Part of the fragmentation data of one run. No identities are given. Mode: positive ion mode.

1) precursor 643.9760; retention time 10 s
VERY STRONG: m/z 602.000; 641.012; 420.274
STRONG: m/z 641.540; 337.103; 371.068; 586.900; 332.783; 445.134; 567.060; 337.065; 339.002; 389.880; 641.499; 329.929; 488.051; 517.981; 389.092

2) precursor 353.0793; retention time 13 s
VERY STRONG: m/z 353.081
MEDIUM: m/z 351.021; 348.942; 252.968; 204.946; 149.033; 252.867; 330.904; 92.979; 349.014; 299.095; 339.014; 218.981; 254.981; 234.962; 268.970; 267.947; 299.988

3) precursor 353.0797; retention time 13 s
VERY STRONG: m/z 353.077
MEDIUM: m/z 282.001; 219.020; 324.982; 348.941; 320.117; 177.020; 213.008; 307.932; 188.969; 289.013; 280.035; 256.077; 263.040; 351.171; 322.998; 184.934; 241.003

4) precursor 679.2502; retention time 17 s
VERY STRONG: m/z 365.136; 337.106
STRONG: m/z 366.139
MEDIUM: m/z 338.116; 367.144; 430.976
WEAK: m/z 558.342; 559.990; 505.989; 638.948; 365.206; 149.058; 522.032; 339.180; 363.089; 193.047; 317.129; 364.124

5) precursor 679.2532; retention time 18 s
VERY STRONG: m/z 365.137
STRONG: m/z 337.109
MEDIUM: m/z 338.109; 366.142; 426.131; 437.197; 192.980; 352.864; 621.997; 490.414
WEAK: m/z 243.099; 365.081; 572.368; 540.470; 598.765; 601.967; 318.959; 475.950

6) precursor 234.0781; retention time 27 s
VERY STRONG: m/z 105.030; 115.009; 211.944
STRONG: m/z 81.067; 214.072; 138.094; 106.034; 173.130; 211.918; 227.996; 207.039; 228.109

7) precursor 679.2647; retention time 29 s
VERY STRONG: m/z 365.137
STRONG: m/z 337.105
MEDIUM: m/z 366.139; 338.103; 428.075
WEAK: m/z 385.376; 565.424; 499.975; 469.226; 660.026; 426.916; 293.004; 337.071; 533.871; 523.151; 582.010; 585.877; 650.281

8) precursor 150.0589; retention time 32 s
VERY STRONG: m/z 105.032; 150.063; 131.999
STRONG: m/z 106.035
MEDIUM: m/z 105.960; 111.020

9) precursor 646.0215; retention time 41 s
VERY STRONG: m/z 644.010
STRONG: m/z 337.107
WEAK: m/z 288.034; 646.023; 371.088; 490.946; 244.046; 602.815; 147.979; 388.956; 349.059; 331.134; 588.163; 608.297; 279.901; 389.054; 559.813; 337.039

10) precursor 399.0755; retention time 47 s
VERY STRONG: m/z 337.105
STRONG: m/z 399.077
MEDIUM: m/z 197.008; 338.103; 374.012; 256.191; 284.001; 396.364; 297.077; 379.992; 363.111; 219.036; 267.050; 288.905; 377.002; 144.964; 198.948; 372.087

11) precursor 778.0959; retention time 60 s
VERY STRONG: m/z 157.082
STRONG: m/z 158.086
MEDIUM: m/z 644.005; 441.056; 596.497; 605.066; 417.985; 569.491; 540.919; 616.903; 543.924; 645.018; 677.817; 321.028; 601.994; 157.049; 540.353; 555.093

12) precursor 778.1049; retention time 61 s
VERY STRONG: m/z 157.083
MEDIUM: m/z 658.893; 644.006; 643.812; 337.108; 547.864; 599.843; 558.851; 616.381; 493.380; 644.869; 198.101; 425.489; 429.452; 551.990; 622.024; 523.433; 626.758

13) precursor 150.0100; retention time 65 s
VERY STRONG: m/z 105.030
STRONG: m/z 132.000; 150.013
MEDIUM: m/z 133.065; 119.032; 110.003

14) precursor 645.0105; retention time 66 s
VERY STRONG: m/z 645.013
STRONG: m/z 149.057; 337.098
MEDIUM: m/z 641.504; 581.988; 520.041; 481.980; 568.987; 387.064; 597.046; 584.033; 584.085; 521.004; 581.255

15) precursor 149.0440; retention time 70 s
VERY STRONG: m/z 105.030

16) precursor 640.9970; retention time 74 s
VERY STRONG: m/z 641.004; 510.800; 559.313; 519.571; 638.337
STRONG: m/z 285.052; 519.318; 602.015; 358.941; 512.278; 528.986; 488.554; 149.060; 497.438; 601.981; 337.107; 521.490; 410.916

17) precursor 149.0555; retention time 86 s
VERY STRONG: m/z 149.057
MEDIUM: m/z 105.029; 102.966; 138.980
WEAK: m/z 143.984; 131.000; 84.956; 108.911

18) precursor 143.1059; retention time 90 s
VERY STRONG: m/z 143.103
STRONG: m/z 125.094
MEDIUM: m/z 113.961; 117.955; 105.111; 88.929; 136.950; 113.103; 85.060; 90.940

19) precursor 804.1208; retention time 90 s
VERY STRONG: m/z 183.098
MEDIUM: m/z 184.104; 644.013; 443.527; 492.814; 183.177; 509.951; 774.605; 623.026
WEAK: m/z 550.379; 536.323; 561.759; 599.815; 181.088; 393.964; 632.643; 602.774; 643.867

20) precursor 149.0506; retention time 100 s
VERY STRONG: m/z 105.032
MEDIUM: m/z 132.003

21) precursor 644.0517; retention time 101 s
VERY STRONG: m/z 640.999; 518.422; 149.063
STRONG: m/z 489.832; 640.142; 566.925; 406.965; 543.872; 526.695; 333.013; 469.066; 338.012; 385.971; 569.778; 396.962; 464.229; 480.970; 603.025

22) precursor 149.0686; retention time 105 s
VERY STRONG: m/z 105.032
STRONG: m/z 103.030

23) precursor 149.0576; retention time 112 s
VERY STRONG: m/z 149.059
MEDIUM: m/z 105.029; 133.976
WEAK: m/z 130.954; 106.041

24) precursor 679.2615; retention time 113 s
VERY STRONG: m/z 365.141
STRONG: m/z 337.104; 366.142
MEDIUM: m/z 338.105; 354.002; 260.018; 420.086; 421.133; 541.394; 645.882; 592.916; 233.083; 485.004; 491.689; 580.060; 677.035; 252.927; 389.089

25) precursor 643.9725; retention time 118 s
VERY STRONG: m/z 641.004
STRONG: m/z 602.017; 503.988; 286.890; 478.922; 486.924
MEDIUM: m/z 463.530; 268.953; 546.832; 303.130; 497.046; 340.984; 525.756; 535.018; 590.152; 364.884; 487.167; 524.551

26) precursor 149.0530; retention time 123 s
VERY STRONG: m/z 105.031
MEDIUM: m/z 131.011; 131.926; 132.003; 98.998

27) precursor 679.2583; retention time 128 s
VERY STRONG: m/z 365.135
STRONG: m/z 337.107
MEDIUM: m/z 338.117; 366.135; 487.554
WEAK: m/z 246.008; 520.550; 657.699; 632.038; 407.044; 348.044; 564.400; 584.092; 520.041; 364.177; 494.547; 540.004; 291.083

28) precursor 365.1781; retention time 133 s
VERY STRONG: m/z 365.181
MEDIUM: m/z 347.178; 172.111; 353.861; 309.166; 189.049; 243.108; 350.153; 347.143; 142.952; 164.036; 195.123; 363.220; 253.050; 313.186; 337.168
WEAK: m/z 211.063; 239.026

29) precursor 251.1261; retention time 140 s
VERY STRONG: m/z 251.124
MEDIUM: m/z 200.942; 209.937; 120.081; 226.949; 188.984; 203.938; 164.070; 86.087; 230.075; 208.083; 229.075

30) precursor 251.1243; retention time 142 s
VERY STRONG: m/z 251.128
MEDIUM: m/z 123.115; 231.061; 246.984; 170.017; 237.045; 211.061; 173.050

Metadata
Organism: Homo sapiens
Acquired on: maXis
Sample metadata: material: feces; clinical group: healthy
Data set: DrugMetabolism
Keywords: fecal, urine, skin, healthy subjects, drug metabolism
